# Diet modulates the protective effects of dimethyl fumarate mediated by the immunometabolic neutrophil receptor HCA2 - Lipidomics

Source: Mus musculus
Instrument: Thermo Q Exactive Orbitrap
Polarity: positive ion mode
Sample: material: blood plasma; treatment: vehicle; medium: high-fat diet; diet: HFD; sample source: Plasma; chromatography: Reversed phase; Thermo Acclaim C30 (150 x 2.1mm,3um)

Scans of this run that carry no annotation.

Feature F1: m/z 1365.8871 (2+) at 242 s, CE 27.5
546.3549 [100.00%]
487.2811 [66.41%]
547.3586 [15.89%]
1069.7214 [15.30%]
488.2850 [8.73%]
1070.7244 [5.77%]

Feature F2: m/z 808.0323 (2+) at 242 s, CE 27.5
184.0741 [100.00%]
1275.4873 [57.71%]
642.2580 [50.15%]
626.5931 [49.15%]
229.2491 [46.31%]
573.7511 [46.22%]
446.7755 [43.26%]
420.1299 [40.97%]
248.5048 [38.65%]
165.0455 [30.74%]
138.7992 [27.10%]
146.9815 [26.71%]

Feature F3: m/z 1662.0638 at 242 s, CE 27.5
546.3559 [100.00%]
487.2804 [98.58%]
547.3600 [31.27%]
488.2862 [25.44%]
1577.7766 [11.22%]
1578.2208 [9.50%]
992.9092 [9.19%]
957.6977 [8.14%]
487.3424 [7.58%]
615.6984 [7.56%]
232.8885 [5.78%]
267.7334 [5.54%]
159.9867 [4.59%]
126.6724 [4.15%]

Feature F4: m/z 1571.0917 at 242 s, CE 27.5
524.3731 [100.00%]
184.0740 [52.73%]
506.3618 [17.44%]

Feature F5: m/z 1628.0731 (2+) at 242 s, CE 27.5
546.3552 [100.00%]
487.2814 [49.78%]
547.3568 [30.03%]
1069.7233 [16.31%]
1070.7213 [11.51%]
488.2852 [10.61%]
538.3873 [4.69%]

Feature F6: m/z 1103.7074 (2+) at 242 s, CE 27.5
546.3548 [100.00%]
487.2808 [87.89%]
1069.7289 [10.79%]
488.2846 [8.12%]
547.3566 [7.06%]
955.6149 [4.69%]
538.3912 [4.22%]
1157.5093 [4.04%]

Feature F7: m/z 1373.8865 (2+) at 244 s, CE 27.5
546.3539 [100.00%]
487.2814 [59.86%]
547.3583 [15.59%]
1069.7195 [10.27%]
1238.6097 [10.02%]
986.0331 [9.17%]
476.5230 [8.72%]
437.4292 [8.67%]
1045.9561 [8.53%]
509.7578 [8.00%]
557.8336 [7.50%]
380.5774 [6.81%]
209.1007 [5.94%]

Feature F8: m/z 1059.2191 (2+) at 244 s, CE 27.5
184.0740 [100.00%]
487.2801 [98.83%]
546.3523 [94.04%]
506.3667 [80.42%]
524.3729 [62.55%]
1582.0841 [56.25%]
1039.8248 [44.63%]
1507.1005 [44.53%]
779.0455 [41.09%]
436.8085 [40.94%]
453.1605 [38.13%]
450.8416 [37.13%]
453.0893 [36.25%]
401.6006 [34.62%]
356.3557 [34.33%]
358.3713 [32.57%]
339.2917 [32.28%]
163.4379 [31.76%]
172.1295 [28.93%]
165.4835 [23.97%]

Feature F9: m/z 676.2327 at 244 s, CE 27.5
616.1791 [100.00%]
184.0738 [21.92%]
557.1668 [13.02%]
91.9518 [8.62%]

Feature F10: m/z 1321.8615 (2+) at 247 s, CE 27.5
546.3543 [100.00%]
487.2808 [95.95%]
547.3550 [19.46%]
488.2848 [10.25%]
341.3066 [4.97%]
1474.3423 [4.90%]
409.7469 [4.48%]

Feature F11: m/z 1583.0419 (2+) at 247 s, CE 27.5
546.3558 [100.00%]
487.2808 [60.01%]
547.3584 [16.15%]
2504.3994 [10.97%]
1371.7433 [8.94%]
382.7530 [7.20%]
446.4460 [7.14%]
761.9825 [7.01%]
473.2021 [6.26%]
291.6005 [5.62%]

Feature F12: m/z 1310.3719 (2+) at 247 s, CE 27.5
546.3564 [100.00%]
487.2809 [56.69%]
524.3723 [37.79%]
184.0734 [25.32%]
547.3615 [17.70%]
1838.8424 [13.88%]
2217.3093 [10.92%]
668.6674 [9.23%]
500.0038 [8.20%]
673.7938 [8.01%]
318.6340 [7.21%]
191.3224 [7.07%]
244.2722 [6.46%]
233.6275 [6.14%]
224.2360 [5.85%]

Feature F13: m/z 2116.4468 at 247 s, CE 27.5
487.2837 [100.00%]
546.3593 [67.68%]
1561.7343 [39.31%]
884.3492 [27.54%]
455.9300 [27.10%]
401.3877 [26.37%]
484.9079 [25.61%]
448.3693 [25.22%]
517.0734 [24.51%]
360.0317 [21.52%]
188.4787 [21.24%]
354.5038 [21.01%]

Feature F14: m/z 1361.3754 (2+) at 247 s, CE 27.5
546.3552 [100.00%]
487.2817 [62.11%]
547.3584 [22.28%]
488.2824 [15.54%]
2612.5671 [12.89%]
1771.2740 [12.87%]
1354.3739 [12.46%]
1779.8099 [12.21%]
1657.4569 [11.93%]
215.4976 [8.07%]
298.4003 [7.75%]
236.2275 [7.17%]

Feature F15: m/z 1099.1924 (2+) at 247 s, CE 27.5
546.3531 [100.00%]
487.2818 [62.65%]
547.3607 [24.02%]
616.1804 [16.92%]
488.2847 [15.33%]
1252.1772 [13.84%]
190.2726 [7.73%]
277.7242 [7.73%]
258.1338 [7.41%]
169.6637 [7.23%]
189.6781 [7.03%]

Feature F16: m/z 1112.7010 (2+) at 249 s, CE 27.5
546.3557 [100.00%]
487.2831 [89.45%]
1194.0137 [42.55%]
1165.6259 [39.38%]
718.6119 [36.21%]
514.8251 [32.59%]
470.0271 [32.54%]
300.2775 [28.91%]
179.9558 [23.60%]
179.6502 [23.11%]
182.9231 [22.05%]

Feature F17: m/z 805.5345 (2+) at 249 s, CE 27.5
311.2954 [100.00%]
133.0861 [30.54%]
184.0741 [25.54%]
309.2797 [20.36%]
876.8120 [16.63%]
483.8700 [16.16%]
499.1043 [14.37%]
364.6531 [14.29%]
657.6446 [13.92%]
177.1116 [11.67%]
230.5763 [11.58%]
193.5480 [10.74%]
163.8546 [10.00%]
120.3405 [9.23%]
129.8294 [8.59%]

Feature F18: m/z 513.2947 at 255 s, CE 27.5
513.2930 [100.00%]
91.9492 [45.68%]
453.1044 [35.47%]
91.9535 [34.55%]
442.2272 [32.47%]
248.8069 [29.00%]
62.0625 [25.20%]
57.9683 [24.07%]

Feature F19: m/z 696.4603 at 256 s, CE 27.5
309.2798 [100.00%]
337.2741 [69.34%]
219.1753 [47.53%]
91.9539 [34.38%]
91.9483 [29.15%]
89.0599 [28.17%]
184.0739 [22.81%]
515.4476 [22.63%]
133.0866 [22.06%]
325.9783 [19.75%]
418.7380 [18.14%]
625.2993 [17.60%]
595.0252 [17.35%]
433.7578 [16.19%]
107.0454 [14.58%]

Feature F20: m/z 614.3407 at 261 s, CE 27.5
104.1075 [100.00%]
487.2811 [85.69%]
91.9499 [49.05%]
546.3513 [33.11%]
146.9823 [22.95%]
261.7113 [18.40%]
193.7790 [17.24%]
166.9141 [15.11%]

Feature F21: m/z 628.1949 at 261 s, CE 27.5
104.1073 [100.00%]
501.2954 [61.18%]
184.0746 [38.94%]
91.9535 [34.84%]
91.9481 [33.33%]
560.3677 [28.22%]
399.3707 [20.23%]
172.8925 [18.51%]
479.2741 [16.31%]
275.2520 [15.99%]
624.0517 [15.45%]
155.0948 [15.28%]
137.1628 [14.48%]
91.9895 [13.57%]
50.9076 [11.23%]

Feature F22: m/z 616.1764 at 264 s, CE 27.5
616.1794 [100.00%]
557.1643 [20.86%]
311.3685 [3.74%]
91.9536 [3.68%]
475.8910 [3.22%]
126.0457 [3.19%]
245.9686 [3.01%]
132.9892 [2.52%]
80.0549 [2.27%]
82.1157 [2.22%]

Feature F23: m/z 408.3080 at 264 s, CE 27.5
81.0187 [100.00%]
250.1783 [74.56%]
94.0267 [33.37%]
91.9514 [24.72%]
266.1721 [19.36%]
221.1767 [18.58%]
129.1473 [17.02%]
164.1050 [16.26%]
338.7444 [14.82%]

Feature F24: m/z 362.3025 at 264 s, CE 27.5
362.3042 [100.00%]
91.9500 [2.54%]
107.8975 [1.55%]
114.9074 [1.46%]
128.9797 [1.40%]
180.1304 [1.34%]
77.0558 [1.30%]
76.9846 [1.28%]
54.9867 [1.13%]
52.9876 [1.13%]
59.9833 [1.13%]

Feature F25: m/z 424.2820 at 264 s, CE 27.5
91.9482 [100.00%]
91.9538 [99.27%]
58.0657 [71.63%]
296.7678 [53.52%]
75.0074 [49.76%]
54.0274 [37.77%]

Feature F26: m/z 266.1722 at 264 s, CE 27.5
266.1735 [100.00%]
220.1683 [4.98%]
91.9524 [3.29%]
224.7500 [1.45%]
76.0325 [1.41%]
91.9468 [1.31%]

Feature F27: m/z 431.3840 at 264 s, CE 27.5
91.9516 [100.00%]
350.6727 [38.48%]
136.9322 [37.18%]
60.9240 [33.79%]

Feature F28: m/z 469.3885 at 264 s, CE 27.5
91.9493 [100.00%]
349.4206 [50.68%]
191.2042 [49.22%]
168.1306 [47.02%]
74.0404 [43.38%]

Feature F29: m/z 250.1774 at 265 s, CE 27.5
250.1784 [100.00%]
91.9530 [1.80%]
84.9802 [0.83%]
54.0617 [0.66%]

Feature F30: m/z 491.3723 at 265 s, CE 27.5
491.3731 [100.00%]
379.1916 [24.05%]
378.1949 [16.22%]
322.1296 [14.05%]
91.9528 [14.00%]
124.0042 [12.29%]
323.1310 [10.63%]
251.2074 [10.03%]
132.9834 [9.32%]
70.0691 [9.26%]

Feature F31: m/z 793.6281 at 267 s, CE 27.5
81.0188 [100.00%]
250.1785 [80.47%]
91.9495 [74.71%]
89.0598 [64.40%]
221.1759 [44.29%]
133.0868 [40.23%]
206.1527 [33.33%]
94.0262 [30.98%]
768.3931 [30.64%]
195.0130 [28.42%]
779.2516 [27.42%]
130.8482 [23.35%]
114.9494 [22.66%]
62.9109 [19.75%]

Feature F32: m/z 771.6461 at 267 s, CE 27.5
91.9523 [100.00%]
89.0598 [97.02%]
577.4593 [56.69%]
585.5297 [56.49%]
477.9214 [52.54%]
600.2392 [52.05%]
276.9696 [51.07%]
745.3013 [49.98%]
738.9700 [49.88%]
133.0856 [48.61%]
192.8828 [46.85%]
486.4811 [45.56%]
165.8674 [41.70%]

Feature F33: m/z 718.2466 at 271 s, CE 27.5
632.1754 [100.00%]
91.9509 [69.78%]
644.1746 [40.38%]
184.0741 [24.12%]
89.0601 [22.44%]
607.7739 [17.50%]
419.9331 [15.66%]
56.9790 [14.75%]
56.9276 [12.90%]

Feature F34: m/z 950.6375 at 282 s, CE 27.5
259.1701 [100.00%]
89.0600 [8.03%]
309.2797 [5.62%]
203.1076 [5.62%]

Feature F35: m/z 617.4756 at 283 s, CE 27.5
617.4780 [100.00%]
599.4688 [24.87%]
91.9496 [8.09%]
558.1734 [7.46%]
91.9548 [3.24%]
249.8646 [3.14%]
446.3002 [3.10%]
277.1716 [2.86%]
106.8645 [2.70%]
226.0055 [2.62%]
234.8376 [2.50%]
84.0947 [2.49%]
76.9328 [2.27%]
51.0658 [2.06%]

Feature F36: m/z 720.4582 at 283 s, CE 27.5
459.2497 [100.00%]
441.2393 [25.00%]
502.2920 [17.48%]
339.2918 [9.08%]
184.0735 [6.76%]
51.0274 [4.82%]

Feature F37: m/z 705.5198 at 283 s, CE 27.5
346.3342 [100.00%]
219.1745 [59.47%]
184.0739 [51.81%]
91.9510 [35.99%]
62.0604 [19.38%]
487.3510 [10.25%]
113.9591 [7.86%]
185.0780 [7.51%]
328.9912 [7.23%]
118.8645 [6.89%]
73.9325 [6.81%]
94.0220 [6.74%]
77.9578 [6.42%]
91.9559 [5.69%]

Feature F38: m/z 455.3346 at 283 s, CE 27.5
455.3357 [100.00%]
91.9528 [6.52%]
103.0271 [2.11%]
110.8978 [2.04%]

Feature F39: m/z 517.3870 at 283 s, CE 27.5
517.3875 [100.00%]
91.9529 [24.96%]
104.1073 [12.99%]
90.9768 [7.23%]
409.2297 [6.58%]
445.4734 [5.94%]
67.9621 [5.20%]

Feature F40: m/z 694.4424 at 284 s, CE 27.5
433.2355 [100.00%]
91.9488 [17.54%]
91.9538 [14.83%]
415.2219 [14.36%]
375.4385 [10.66%]
680.0921 [9.78%]
184.0739 [9.67%]
77.9607 [8.39%]
118.9188 [7.99%]

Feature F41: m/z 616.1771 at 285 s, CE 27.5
616.1788 [100.00%]
557.1665 [29.15%]
104.1079 [6.04%]
91.9544 [5.33%]
91.9488 [4.85%]
423.4160 [2.71%]
154.9764 [2.53%]

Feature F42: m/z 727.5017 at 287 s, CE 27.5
466.2934 [100.00%]
91.9505 [22.89%]
448.2814 [20.34%]
89.0598 [16.66%]
346.3329 [14.60%]
678.2596 [12.82%]
509.3313 [12.49%]
180.9481 [12.16%]
163.0987 [11.03%]

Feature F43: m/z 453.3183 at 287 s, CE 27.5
453.3199 [100.00%]
95.0858 [9.01%]
91.9488 [7.67%]
327.2277 [7.37%]
91.9543 [6.62%]
75.9711 [3.75%]
52.9058 [2.83%]

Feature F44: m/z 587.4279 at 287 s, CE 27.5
587.4323 [100.00%]
91.9512 [16.16%]
354.1254 [10.56%]
212.8077 [10.43%]
384.9516 [9.69%]
469.4561 [8.77%]

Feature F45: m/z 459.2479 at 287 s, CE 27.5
459.2501 [100.00%]
91.9489 [70.26%]
146.9828 [60.89%]
91.9540 [57.81%]
313.2765 [42.02%]
340.8906 [37.82%]
65.0255 [29.71%]

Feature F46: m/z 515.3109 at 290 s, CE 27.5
515.3118 [100.00%]
146.9823 [41.33%]
369.3368 [31.84%]
91.9517 [17.77%]
80.9480 [6.66%]
425.5020 [5.71%]
103.8641 [4.87%]
121.0470 [4.19%]

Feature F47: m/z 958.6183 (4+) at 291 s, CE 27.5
309.2793 [100.00%]
280.2613 [15.03%]

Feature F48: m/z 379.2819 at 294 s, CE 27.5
379.2857 [100.00%]
91.9503 [47.56%]
291.8107 [34.81%]
90.0936 [29.44%]
58.0743 [26.00%]
59.0215 [24.52%]

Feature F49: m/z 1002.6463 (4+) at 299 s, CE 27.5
309.2795 [100.00%]
2085.6067 [16.08%]
1365.8668 [15.62%]
832.9297 [14.22%]
310.2805 [13.62%]
708.0952 [13.34%]
708.4377 [12.00%]
456.3608 [11.49%]
384.5743 [10.60%]

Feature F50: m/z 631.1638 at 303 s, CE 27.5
631.1664 [100.00%]
603.1708 [97.17%]
544.1549 [25.15%]
164.9211 [22.62%]
91.9486 [21.64%]
91.9546 [12.87%]
142.9391 [8.59%]
176.8128 [8.22%]
305.3092 [7.50%]
98.0002 [7.36%]
59.9711 [6.43%]
92.8882 [6.41%]

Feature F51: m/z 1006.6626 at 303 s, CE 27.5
89.0600 [100.00%]
91.9536 [88.38%]
471.2417 [55.81%]
309.2796 [52.59%]
415.1762 [50.93%]
377.1985 [48.90%]
91.9475 [48.63%]
321.1347 [42.87%]
487.1988 [34.94%]
697.6910 [29.08%]
525.2534 [28.74%]
581.3051 [27.34%]
469.1788 [26.49%]
133.0862 [25.32%]
527.3016 [25.07%]
294.2969 [24.21%]
74.0577 [22.73%]
355.3612 [21.80%]

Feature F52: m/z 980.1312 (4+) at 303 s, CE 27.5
309.2795 [100.00%]
1907.0101 [21.88%]
310.2816 [19.14%]
780.5370 [15.81%]
385.0285 [15.01%]
522.6512 [13.66%]
516.8044 [13.57%]
508.3052 [13.53%]
517.8526 [12.87%]
375.2545 [12.27%]
498.6407 [12.05%]
319.8796 [10.92%]

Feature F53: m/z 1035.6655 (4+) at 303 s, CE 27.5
309.2796 [100.00%]
2888.5112 [21.41%]
2577.1826 [20.20%]
1100.5616 [18.65%]
520.2319 [18.59%]
1319.0588 [17.60%]
290.7027 [14.69%]
394.9601 [13.00%]

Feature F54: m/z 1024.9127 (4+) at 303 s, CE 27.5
309.2787 [100.00%]
1244.5000 [23.29%]
508.3584 [20.94%]
1753.8945 [19.93%]
1498.5873 [19.54%]
395.1707 [19.46%]
573.7452 [17.08%]
577.4604 [15.31%]
465.2677 [14.77%]
411.6580 [13.27%]

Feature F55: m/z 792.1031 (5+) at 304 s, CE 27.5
309.2795 [100.00%]
2223.8940 [25.32%]
310.2827 [22.67%]
1340.0946 [20.63%]
272.0634 [15.01%]
470.0432 [14.99%]
323.1890 [14.61%]
325.1476 [14.05%]

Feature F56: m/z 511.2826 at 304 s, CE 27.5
142.9390 [100.00%]
326.0493 [8.14%]
91.9540 [7.57%]
91.9489 [7.53%]
104.1075 [7.01%]
333.8156 [6.96%]

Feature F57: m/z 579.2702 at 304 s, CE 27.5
164.9210 [100.00%]
142.9387 [33.62%]
184.0742 [28.64%]
91.9507 [19.73%]
104.1075 [17.30%]
318.8440 [5.79%]

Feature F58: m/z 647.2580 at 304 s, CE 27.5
164.9211 [100.00%]
232.9085 [39.67%]
142.9389 [29.30%]
91.9531 [9.26%]

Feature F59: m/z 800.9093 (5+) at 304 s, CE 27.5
309.2788 [100.00%]
283.2631 [26.61%]
310.2827 [26.05%]
3360.4553 [25.05%]
1773.7249 [24.71%]
1147.8329 [23.46%]
1439.4640 [20.81%]
627.7947 [19.31%]
307.2625 [13.56%]

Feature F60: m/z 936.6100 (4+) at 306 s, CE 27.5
309.2802 [100.00%]
307.2646 [14.22%]
852.9995 [12.89%]
494.2916 [11.98%]
310.2803 [11.54%]

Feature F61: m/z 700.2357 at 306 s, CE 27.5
91.9521 [100.00%]
631.1641 [87.45%]
682.0175 [25.02%]
508.2073 [23.36%]
563.7587 [21.61%]
299.8479 [20.41%]
162.9799 [17.55%]
132.1728 [16.78%]

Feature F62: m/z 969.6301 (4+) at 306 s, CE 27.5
309.2797 [100.00%]
310.2827 [20.46%]
1822.8188 [14.40%]
307.2639 [13.94%]
1135.9916 [12.98%]
1184.6942 [12.39%]
656.7552 [11.25%]
508.2978 [11.20%]
526.9363 [10.52%]
512.4402 [10.34%]
425.0233 [10.31%]
284.1784 [8.39%]

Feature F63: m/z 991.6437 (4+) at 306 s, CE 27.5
309.2797 [100.00%]
3886.9399 [19.19%]
3600.8333 [16.67%]
508.2862 [16.58%]
3547.1472 [15.61%]
310.2819 [15.12%]
498.3232 [11.35%]
277.9520 [8.84%]
